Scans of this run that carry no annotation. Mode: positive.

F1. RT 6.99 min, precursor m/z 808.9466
Short	146.982; 185.076; 626.513; 750.503
Medium	603.530; 786.596; 789.605
Tall	184.073; 625.513; 749.504; 787.597; 788.600

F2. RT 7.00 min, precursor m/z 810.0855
Short	125.000; 807.990; 808.576
Tall	184.073

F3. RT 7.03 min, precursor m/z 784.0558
Short	185.077
Tall	184.073

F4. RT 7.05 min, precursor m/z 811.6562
Short	125.000
Medium	185.076; 808.995
Tall	184.073

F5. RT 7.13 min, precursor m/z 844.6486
Medium	184.074; 844.647
Tall	786.594

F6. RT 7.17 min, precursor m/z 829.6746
Short	185.076; 463.328; 811.661; 812.609
Medium	184.074; 771.614
Tall	829.673

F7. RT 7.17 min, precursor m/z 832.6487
Medium	184.073; 649.514; 773.505
Tall	774.595

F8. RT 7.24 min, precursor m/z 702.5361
Short	279.266; 311.259; 313.274; 390.276; 462.299; 684.516; 684.538
Medium	364.259; 561.521
Tall	339.288; 702.537

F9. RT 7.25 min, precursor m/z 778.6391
Short	390.274; 392.292; 394.301; 760.544
Medium	184.073; 385.273; 386.278; 387.280; 389.304; 393.294; 637.547
Tall	720.586

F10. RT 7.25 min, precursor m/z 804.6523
Short	253.089
Medium	184.073; 804.650
Tall	746.601

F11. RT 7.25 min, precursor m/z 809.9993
Short	626.581; 746.593; 750.500; 750.568; 785.647; 786.606; 787.586; 807.029; 807.638
Medium	626.520
Tall	184.073

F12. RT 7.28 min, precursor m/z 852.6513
Medium	184.073; 852.652
Tall	794.601

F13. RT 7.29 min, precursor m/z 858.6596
Short	675.526; 799.519
Medium	184.073
Tall	800.610

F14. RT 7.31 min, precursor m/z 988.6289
Short	184.072; 629.599; 953.710
Medium	971.711; 988.629
Tall	794.599

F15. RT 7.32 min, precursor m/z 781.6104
Short	184.072; 576.568; 640.569
Medium	598.547; 722.539
Tall	781.615

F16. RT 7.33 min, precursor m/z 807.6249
Short	184.073; 185.077; 579.532; 720.550; 749.608; 785.657; 796.623
Medium	624.567; 748.557
Tall	807.628

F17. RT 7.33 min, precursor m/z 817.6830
Short	759.563
Medium	184.074; 817.676
Tall	759.634

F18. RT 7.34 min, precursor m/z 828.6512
Medium	184.074
Tall	770.601; 828.648

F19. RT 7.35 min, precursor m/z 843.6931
Medium	184.074; 843.700
Tall	785.649

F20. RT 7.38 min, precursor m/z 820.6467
Medium	184.074
Tall	762.596

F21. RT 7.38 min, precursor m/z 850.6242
Short	185.077; 762.589; 763.598; 791.529; 791.565; 791.620; 791.640
Medium	184.073; 790.502; 792.618
Tall	850.629

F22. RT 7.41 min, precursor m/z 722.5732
Medium	579.529; 580.535
Tall	581.538

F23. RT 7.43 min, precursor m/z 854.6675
Medium	184.073; 854.665
Tall	796.616

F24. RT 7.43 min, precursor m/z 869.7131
Medium	184.073; 869.713
Tall	811.660

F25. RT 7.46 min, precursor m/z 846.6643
Medium	184.074; 846.653
Tall	788.608

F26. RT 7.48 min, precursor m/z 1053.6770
Short	211.133; 369.238; 526.254; 744.419; 752.457; 788.617; 822.471; 850.459; 878.521; 906.515; 924.542; 934.590; 980.596
Medium	219.174; 582.312; 800.478; 962.577; 1036.652
Tall	1018.640; 1053.681

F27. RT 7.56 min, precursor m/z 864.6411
Short	806.677
Medium	184.073; 806.565
Tall	864.641

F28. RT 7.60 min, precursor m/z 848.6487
Short	789.610
Medium	184.073; 790.618
Tall	848.648

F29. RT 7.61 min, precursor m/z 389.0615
Short	134.978; 389.064
Medium	116.969; 371.055
Tall	195.036

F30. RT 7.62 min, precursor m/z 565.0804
Short	116.969; 353.052; 565.074
Medium	195.036; 329.008
Tall	371.054

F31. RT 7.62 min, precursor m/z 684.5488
Short	83.084; 131.090; 163.150; 227.178; 241.206; 269.232; 293.218; 311.220; 311.242; 337.275; 425.332; 429.080; 429.102; 667.554
Medium	385.270; 649.521; 667.524
Tall	339.288; 684.551

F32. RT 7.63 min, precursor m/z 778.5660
Short	184.073; 186.079; 294.313; 307.294; 359.243; 359.259; 361.272; 392.291; 420.320; 510.300; 579.531; 637.550; 659.004; 743.619; 760.577
Medium	387.287; 720.582
Tall	778.570

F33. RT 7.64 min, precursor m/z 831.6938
Medium	184.074
Tall	773.648; 831.691

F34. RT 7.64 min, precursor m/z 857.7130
Short	195.036
Medium	184.074; 857.700
Tall	799.659

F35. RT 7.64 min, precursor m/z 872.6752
Medium	184.073; 872.669
Tall	814.628

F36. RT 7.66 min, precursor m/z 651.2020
Short	313.273; 337.276; 457.099; 575.511; 590.997
Medium	651.198
Tall	59.063

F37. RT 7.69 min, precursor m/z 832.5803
Short	185.077; 649.511; 773.642
Medium	184.073; 773.512
Tall	774.649; 832.578

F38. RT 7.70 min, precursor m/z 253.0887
Short	134.979; 253.089
Medium	59.064
Tall	116.969; 195.036

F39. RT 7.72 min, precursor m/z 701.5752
Short	184.073; 643.467; 683.563; 699.368
Medium	59.063
Tall	701.573

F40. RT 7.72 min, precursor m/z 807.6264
Short	185.075; 584.572; 666.585; 747.547; 748.513; 748.616
Medium	624.565
Tall	184.072; 748.552; 749.618

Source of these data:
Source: Homo sapiens
This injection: method: QTOF positive mode; material: blood plasma; time: baseline before first ECT; treatment: electroconvulsive therapy; clinical group: treatment-resistant depression
Data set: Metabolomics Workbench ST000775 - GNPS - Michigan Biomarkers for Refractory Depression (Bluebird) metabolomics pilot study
